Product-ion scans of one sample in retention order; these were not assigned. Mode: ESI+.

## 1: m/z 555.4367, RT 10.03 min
| m/z | rel. int. |
|---|---|
| 555.437 | 100 |
| 299.186 | 43 |
| 300.191 | 10 |
| 553.422 | 9 |
| 245.135 | 8 |
| 552.631 | 4 |
| 325.207 | 4 |
| 301.201 | 3 |
| 133.074 | 3 |
| 553.281 | 2 |
| 161.111 | 2 |
| 159.094 | 2 |
| 237.097 | 2 |
| 552.568 | 2 |
| 293.086 | 2 |
| 283.187 | 2 |
| 137.070 | 2 |
| 107.054 | 2 |
| 123.013 | 2 |
| 552.398 | 2 |
| 169.079 | 2 |
| 121.072 | 2 |
| 235.116 | 2 |
| 109.070 | 2 |
| 173.112 | 1 |
| 178.077 | 1 |
| 307.177 | 1 |
| 274.245 | 1 |

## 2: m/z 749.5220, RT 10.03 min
| m/z | rel. int. |
|---|---|
| 749.522 | 100 |
| 747.513 | 38 |
| 612.494 | 30 |
| 497.302 | 16 |
| 613.499 | 13 |
| 581.454 | 11 |
| 582.457 | 7 |
| 491.278 | 6 |
| 498.312 | 5 |
| 493.280 | 4 |
| 687.488 | 3 |
| 746.560 | 3 |
| 325.199 | 3 |
| 583.481 | 2 |
| 499.322 | 2 |
| 494.273 | 2 |
| 251.079 | 2 |
| 447.241 | 2 |
| 313.259 | 2 |
| 469.306 | 2 |
| 137.033 | 2 |
| 431.250 | 2 |
| 747.368 | 1 |
| 349.195 | 1 |
| 295.148 | 1 |
| 492.280 | 1 |
| 474.183 | 1 |
| 614.504 | 1 |

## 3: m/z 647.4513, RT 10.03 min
| m/z | rel. int. |
|---|---|
| 647.450 | 100 |
| 352.312 | 32 |
| 535.321 | 20 |
| 353.314 | 9 |
| 416.316 | 7 |
| 108.018 | 7 |
| 536.326 | 6 |
| 645.494 | 4 |
| 423.194 | 3 |
| 644.493 | 3 |
| 644.454 | 3 |
| 336.315 | 3 |
| 519.492 | 3 |
| 537.338 | 3 |
| 417.318 | 3 |
| 213.057 | 2 |
| 501.483 | 2 |
| 334.302 | 2 |
| 581.457 | 2 |
| 520.503 | 2 |
| 502.492 | 2 |
| 263.243 | 2 |
| 262.238 | 2 |
| 354.320 | 1 |
| 538.346 | 1 |
| 109.071 | 1 |
| 591.387 | 1 |
| 211.041 | 1 |

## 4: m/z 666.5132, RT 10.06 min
| m/z | rel. int. |
|---|---|
| 666.509 | 100 |
| 355.216 | 53 |
| 611.464 | 45 |
| 612.496 | 44 |
| 438.295 | 39 |
| 602.514 | 33 |
| 603.515 | 17 |
| 374.294 | 15 |
| 352.312 | 12 |
| 439.301 | 7 |
| 558.487 | 7 |
| 613.499 | 6 |
| 664.489 | 6 |
| 315.219 | 5 |
| 108.019 | 5 |
| 147.988 | 5 |
| 600.503 | 5 |
| 663.468 | 5 |
| 375.297 | 4 |
| 663.513 | 4 |
| 416.310 | 4 |
| 283.192 | 4 |
| 311.280 | 4 |
| 359.024 | 4 |
| 531.471 | 4 |
| 163.051 | 3 |
| 376.308 | 3 |
| 317.238 | 3 |

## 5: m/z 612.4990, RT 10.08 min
| m/z | rel. int. |
|---|---|
| 612.502 | 100 |
| 297.195 | 12 |
| 609.341 | 9 |
| 355.216 | 7 |
| 84.994 | 7 |
| 610.338 | 6 |
| 283.251 | 6 |
| 610.503 | 6 |
| 610.449 | 6 |
| 609.452 | 5 |
| 356.270 | 3 |
| 339.185 | 2 |
| 298.200 | 2 |
| 195.155 | 2 |
| 359.212 | 2 |
| 247.113 | 2 |
| 239.223 | 2 |
| 332.245 | 2 |
| 269.160 | 2 |
| 123.014 | 2 |
| 121.073 | 2 |
| 144.075 | 2 |
| 237.102 | 2 |
| 353.196 | 2 |
| 609.674 | 2 |
| 145.076 | 2 |
| 357.193 | 2 |
| 357.228 | 2 |

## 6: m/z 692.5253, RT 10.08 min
| m/z | rel. int. |
|---|---|
| 692.527 | 100 |
| 628.528 | 26 |
| 438.296 | 23 |
| 374.296 | 12 |
| 629.532 | 11 |
| 439.297 | 8 |
| 690.519 | 3 |
| 689.511 | 3 |
| 376.308 | 2 |
| 375.299 | 2 |
| 277.204 | 2 |
| 411.268 | 2 |
| 613.533 | 1 |
| 630.533 | 1 |
| 440.300 | 1 |
| 152.044 | 1 |
| 434.263 | 1 |
| 612.528 | 1 |
| 109.071 | 1 |
| 557.488 | 1 |
| 637.466 | 1 |

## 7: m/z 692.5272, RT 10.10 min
| m/z | rel. int. |
|---|---|
| 692.527 | 100 |
| 438.297 | 33 |
| 628.528 | 27 |
| 374.295 | 14 |
| 629.530 | 11 |
| 439.299 | 8 |
| 375.299 | 3 |
| 690.510 | 3 |
| 630.536 | 2 |
| 440.299 | 2 |
| 277.198 | 2 |
| 376.307 | 2 |
| 689.504 | 1 |
| 471.414 | 1 |
| 152.042 | 1 |
| 557.482 | 1 |

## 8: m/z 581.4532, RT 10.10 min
| m/z | rel. int. |
|---|---|
| 325.203 | 100 |
| 581.453 | 74 |
| 579.439 | 28 |
| 326.206 | 23 |
| 578.443 | 13 |
| 107.055 | 13 |
| 323.188 | 9 |
| 327.216 | 7 |
| 159.093 | 7 |
| 267.197 | 6 |
| 133.075 | 5 |
| 145.077 | 5 |
| 173.111 | 5 |
| 171.093 | 4 |
| 147.093 | 4 |
| 93.038 | 4 |
| 105.041 | 4 |
| 185.110 | 3 |
| 135.090 | 3 |
| 109.070 | 3 |
| 211.129 | 3 |

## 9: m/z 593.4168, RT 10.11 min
| m/z | rel. int. |
|---|---|
| 337.167 | 100 |
| 338.171 | 23 |
| 593.419 | 16 |
| 339.180 | 5 |
| 280.253 | 5 |
| 590.480 | 3 |

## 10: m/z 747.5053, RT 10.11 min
| m/z | rel. int. |
|---|---|
| 747.506 | 100 |
| 744.542 | 33 |
| 745.543 | 20 |
| 269.088 | 18 |
| 251.077 | 16 |
| 687.482 | 14 |
| 581.452 | 12 |
| 688.493 | 9 |
| 325.203 | 8 |
| 684.520 | 6 |
| 582.453 | 6 |
| 205.067 | 5 |
| 270.091 | 5 |
| 252.080 | 5 |
| 575.356 | 4 |
| 233.064 | 4 |
| 635.368 | 4 |
| 308.136 | 3 |
| 572.393 | 3 |
| 685.518 | 3 |
| 463.230 | 3 |
| 612.499 | 3 |
| 223.079 | 3 |
| 583.469 | 2 |
| 689.493 | 2 |
| 576.356 | 2 |
| 515.334 | 2 |
| 692.526 | 2 |

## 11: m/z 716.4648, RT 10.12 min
| m/z | rel. int. |
|---|---|
| 716.465 | 100 |
| 460.217 | 17 |
| 416.313 | 13 |
| 352.312 | 13 |
| 462.218 | 8 |
| 461.223 | 6 |
| 108.018 | 4 |
| 713.483 | 4 |
| 417.317 | 3 |
| 714.500 | 3 |
| 497.279 | 3 |
| 353.317 | 2 |
| 714.567 | 2 |
| 713.542 | 2 |
| 424.239 | 2 |
| 365.165 | 2 |
| 398.299 | 1 |
| 463.219 | 1 |
| 465.254 | 1 |
| 325.203 | 1 |
| 285.209 | 1 |
| 713.607 | 1 |
| 498.276 | 1 |
| 418.305 | 1 |
| 581.453 | 1 |
| 334.303 | 1 |
| 669.401 | 1 |
| 211.075 | 1 |

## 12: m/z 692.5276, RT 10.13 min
| m/z | rel. int. |
|---|---|
| 692.528 | 100 |
| 438.296 | 31 |
| 628.528 | 27 |
| 374.295 | 13 |
| 629.532 | 11 |
| 439.301 | 8 |
| 690.513 | 5 |
| 375.299 | 3 |
| 689.481 | 3 |
| 630.536 | 3 |
| 440.301 | 2 |
| 434.265 | 2 |
| 637.477 | 2 |
| 152.042 | 1 |
| 557.495 | 1 |
| 626.515 | 1 |
| 277.200 | 1 |
| 376.306 | 1 |
| 438.239 | 1 |

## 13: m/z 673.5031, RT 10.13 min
| m/z | rel. int. |
|---|---|
| 352.313 | 100 |
| 613.481 | 91 |
| 357.232 | 87 |
| 673.501 | 52 |
| 614.482 | 47 |
| 416.314 | 46 |
| 671.489 | 35 |
| 353.315 | 33 |
| 358.237 | 21 |
| 108.018 | 20 |
| 611.460 | 18 |
| 355.214 | 17 |
| 334.301 | 12 |
| 615.493 | 10 |
| 417.317 | 10 |
| 670.508 | 9 |
| 90.003 | 8 |
| 612.491 | 8 |
| 317.237 | 8 |
| 422.297 | 8 |
| 388.194 | 7 |
| 610.517 | 6 |
| 433.262 | 6 |
| 303.220 | 5 |
| 398.303 | 5 |
| 418.316 | 5 |
| 356.219 | 5 |
| 671.381 | 4 |

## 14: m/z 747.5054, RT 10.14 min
| m/z | rel. int. |
|---|---|
| 747.505 | 100 |
| 744.542 | 43 |
| 745.545 | 27 |
| 269.088 | 27 |
| 251.076 | 22 |
| 687.485 | 21 |
| 688.491 | 9 |
| 493.290 | 9 |
| 684.521 | 7 |
| 575.355 | 6 |
| 233.063 | 6 |
| 270.093 | 5 |
| 581.451 | 5 |
| 635.382 | 5 |
| 205.067 | 4 |
| 308.137 | 4 |
| 325.203 | 4 |
| 689.503 | 4 |
| 572.390 | 4 |
| 583.461 | 3 |
| 685.524 | 3 |
| 632.413 | 3 |
| 582.456 | 3 |
| 576.362 | 3 |
| 290.127 | 3 |
| 579.445 | 3 |
| 577.364 | 2 |
| 252.081 | 2 |

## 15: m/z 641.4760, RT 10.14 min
| m/z | rel. int. |
|---|---|
| 641.475 | 100 |
| 385.229 | 39 |
| 639.470 | 22 |
| 357.231 | 19 |
| 581.450 | 18 |
| 638.535 | 11 |
| 518.488 | 9 |
| 386.231 | 9 |
| 341.235 | 8 |
| 358.234 | 7 |
| 583.469 | 7 |
| 383.210 | 7 |
| 500.479 | 6 |
| 638.460 | 6 |
| 262.238 | 6 |
| 325.203 | 5 |
| 582.464 | 5 |
| 579.431 | 4 |
| 339.179 | 4 |
| 387.238 | 3 |
| 403.240 | 3 |
| 421.283 | 3 |
| 297.195 | 3 |
| 305.233 | 3 |
| 352.315 | 3 |
| 342.234 | 3 |
| 109.071 | 3 |
| 370.201 | 3 |

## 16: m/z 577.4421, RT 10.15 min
| m/z | rel. int. |
|---|---|
| 577.443 | 100 |
| 295.176 | 12 |
| 325.204 | 5 |
| 323.186 | 5 |
| 237.130 | 2 |
| 575.461 | 2 |
| 296.180 | 2 |
| 535.393 | 2 |
| 575.414 | 2 |
| 575.385 | 2 |
| 321.171 | 1 |
| 536.401 | 1 |
| 324.195 | 1 |
| 253.125 | 1 |
| 107.056 | 1 |
| 173.110 | 1 |
| 574.461 | 1 |
| 123.089 | 1 |

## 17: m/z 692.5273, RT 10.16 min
| m/z | rel. int. |
|---|---|
| 692.527 | 100 |
| 628.527 | 27 |
| 438.295 | 25 |
| 629.533 | 14 |
| 374.295 | 12 |
| 637.480 | 11 |
| 439.298 | 9 |
| 381.232 | 8 |
| 689.478 | 7 |
| 690.502 | 6 |
| 630.541 | 4 |
| 375.299 | 3 |
| 406.208 | 2 |
| 376.307 | 2 |
| 390.293 | 2 |
| 438.235 | 2 |
| 277.201 | 2 |
| 557.488 | 2 |
| 323.186 | 1 |
| 152.044 | 1 |
| 631.543 | 1 |
| 166.063 | 1 |
| 377.312 | 1 |
| 439.240 | 1 |
| 230.079 | 1 |
| 177.070 | 1 |
| 177.106 | 1 |
| 440.294 | 1 |

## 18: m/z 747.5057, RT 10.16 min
| m/z | rel. int. |
|---|---|
| 747.506 | 100 |
| 744.541 | 78 |
| 745.544 | 50 |
| 251.076 | 39 |
| 269.088 | 15 |
| 687.490 | 8 |
| 308.137 | 8 |
| 684.519 | 8 |
| 632.417 | 8 |
| 572.390 | 6 |
| 685.525 | 6 |
| 493.285 | 6 |
| 252.076 | 6 |
| 575.354 | 5 |
| 688.488 | 5 |
| 576.492 | 4 |
| 578.512 | 4 |
| 353.201 | 4 |
| 205.067 | 4 |
| 573.395 | 4 |
| 583.467 | 4 |
| 581.455 | 4 |
| 635.382 | 4 |
| 381.223 | 3 |
| 463.234 | 3 |
| 223.081 | 3 |
| 262.134 | 3 |
| 233.062 | 3 |

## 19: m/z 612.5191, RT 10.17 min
| m/z | rel. int. |
|---|---|
| 612.519 | 100 |
| 297.193 | 22 |
| 84.995 | 22 |
| 610.503 | 10 |
| 355.216 | 9 |
| 609.446 | 8 |
| 177.142 | 6 |
| 609.341 | 6 |
| 195.154 | 6 |
| 610.345 | 5 |
| 298.200 | 5 |
| 610.454 | 4 |
| 610.404 | 4 |
| 357.227 | 4 |
| 257.232 | 3 |
| 283.249 | 3 |
| 323.285 | 3 |
| 356.277 | 3 |
| 144.078 | 3 |
| 356.222 | 3 |
| 299.196 | 3 |
| 125.068 | 3 |
| 239.221 | 2 |
| 269.161 | 2 |
| 111.088 | 2 |
| 151.089 | 2 |
| 295.141 | 2 |
| 123.014 | 2 |

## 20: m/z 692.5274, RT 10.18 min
| m/z | rel. int. |
|---|---|
| 692.527 | 100 |
| 438.296 | 35 |
| 628.528 | 29 |
| 629.533 | 14 |
| 374.295 | 14 |
| 439.300 | 9 |
| 381.233 | 8 |
| 637.482 | 6 |
| 375.298 | 4 |
| 630.534 | 4 |
| 689.535 | 3 |
| 440.298 | 2 |
| 690.526 | 2 |
| 376.308 | 2 |
| 689.495 | 2 |
| 471.416 | 1 |

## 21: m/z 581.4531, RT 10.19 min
| m/z | rel. int. |
|---|---|
| 325.203 | 100 |
| 581.452 | 55 |
| 579.438 | 43 |
| 326.207 | 21 |
| 307.191 | 6 |
| 327.214 | 6 |
| 578.444 | 6 |
| 323.189 | 5 |

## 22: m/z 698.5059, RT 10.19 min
| m/z | rel. int. |
|---|---|
| 381.233 | 100 |
| 637.483 | 98 |
| 638.483 | 52 |
| 225.058 | 44 |
| 698.496 | 39 |
| 695.529 | 36 |
| 382.235 | 25 |
| 696.535 | 16 |
| 441.299 | 11 |
| 433.270 | 8 |
| 439.298 | 7 |
| 151.052 | 7 |
| 119.057 | 7 |
| 439.239 | 7 |
| 226.060 | 7 |
| 440.293 | 6 |
| 352.313 | 6 |
| 197.062 | 6 |
| 631.537 | 6 |
| 441.245 | 5 |
| 447.238 | 5 |
| 225.148 | 5 |
| 639.489 | 5 |
| 630.555 | 5 |
| 376.299 | 5 |
| 108.018 | 5 |
| 297.208 | 4 |
| 694.522 | 4 |

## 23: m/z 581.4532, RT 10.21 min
| m/z | rel. int. |
|---|---|
| 325.203 | 100 |
| 581.453 | 43 |
| 579.438 | 30 |
| 326.206 | 23 |
| 307.192 | 7 |
| 323.188 | 3 |
| 327.213 | 3 |

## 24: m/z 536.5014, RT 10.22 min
| m/z | rel. int. |
|---|---|
| 262.239 | 100 |
| 263.242 | 21 |
| 280.251 | 18 |
| 250.238 | 8 |
| 281.254 | 4 |
| 518.490 | 4 |
| 256.249 | 3 |

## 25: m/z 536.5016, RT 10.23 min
| m/z | rel. int. |
|---|---|
| 262.238 | 100 |
| 263.242 | 20 |
| 280.250 | 18 |
| 250.238 | 8 |
| 281.254 | 4 |
| 256.248 | 3 |
| 94.033 | 3 |

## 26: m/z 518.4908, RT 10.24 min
| m/z | rel. int. |
|---|---|
| 262.238 | 100 |
| 263.242 | 24 |
| 280.250 | 19 |
| 250.237 | 11 |
| 281.254 | 3 |

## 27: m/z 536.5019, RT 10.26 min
| m/z | rel. int. |
|---|---|
| 262.239 | 100 |
| 263.242 | 22 |
| 280.250 | 18 |
| 250.238 | 9 |
| 256.249 | 4 |
| 281.254 | 3 |

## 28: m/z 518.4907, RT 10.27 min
| m/z | rel. int. |
|---|---|
| 262.239 | 100 |
| 263.242 | 24 |
| 280.250 | 16 |
| 250.237 | 10 |
| 94.032 | 5 |
| 281.255 | 4 |
| 256.248 | 3 |

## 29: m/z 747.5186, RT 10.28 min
| m/z | rel. int. |
|---|---|
| 747.519 | 100 |
| 491.274 | 23 |
| 492.277 | 8 |
| 687.500 | 6 |
| 431.251 | 6 |
| 688.496 | 4 |
| 745.536 | 3 |
| 493.281 | 3 |
| 744.539 | 2 |
| 689.509 | 2 |
| 577.430 | 2 |
| 497.302 | 1 |
| 432.252 | 1 |
| 581.448 | 1 |
| 313.260 | 1 |
| 321.170 | 1 |
| 611.465 | 1 |
| 579.434 | 1 |
| 597.486 | 1 |
| 137.032 | 1 |
| 251.077 | 1 |
| 355.209 | 1 |
| 578.427 | 1 |
| 615.512 | 1 |
| 612.464 | 1 |
| 745.470 | 1 |
| 179.048 | 1 |
| 498.310 | 1 |

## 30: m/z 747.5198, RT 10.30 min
| m/z | rel. int. |
|---|---|
| 747.518 | 100 |
| 497.306 | 41 |
| 495.291 | 27 |
| 493.288 | 24 |
| 491.272 | 22 |
| 313.264 | 19 |
| 311.247 | 16 |
| 744.543 | 15 |
| 745.544 | 13 |
| 549.491 | 11 |
| 688.504 | 9 |
| 577.417 | 8 |
| 498.300 | 8 |
| 579.432 | 8 |
| 687.493 | 7 |
| 353.198 | 7 |
| 312.251 | 6 |
| 492.275 | 5 |
| 689.514 | 5 |
| 323.186 | 5 |
| 580.430 | 4 |
| 494.287 | 4 |
| 550.482 | 4 |
| 745.422 | 4 |
| 431.248 | 4 |
| 161.107 | 4 |
| 597.482 | 4 |
| 465.252 | 4 |

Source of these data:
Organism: Lobophytum sp.
MS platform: maXis
Study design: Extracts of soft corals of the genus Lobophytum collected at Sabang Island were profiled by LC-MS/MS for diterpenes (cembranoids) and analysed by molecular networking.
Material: soft coral extract
Study: Soft Coral Lobophytum in Sabang Island 2020
Accession: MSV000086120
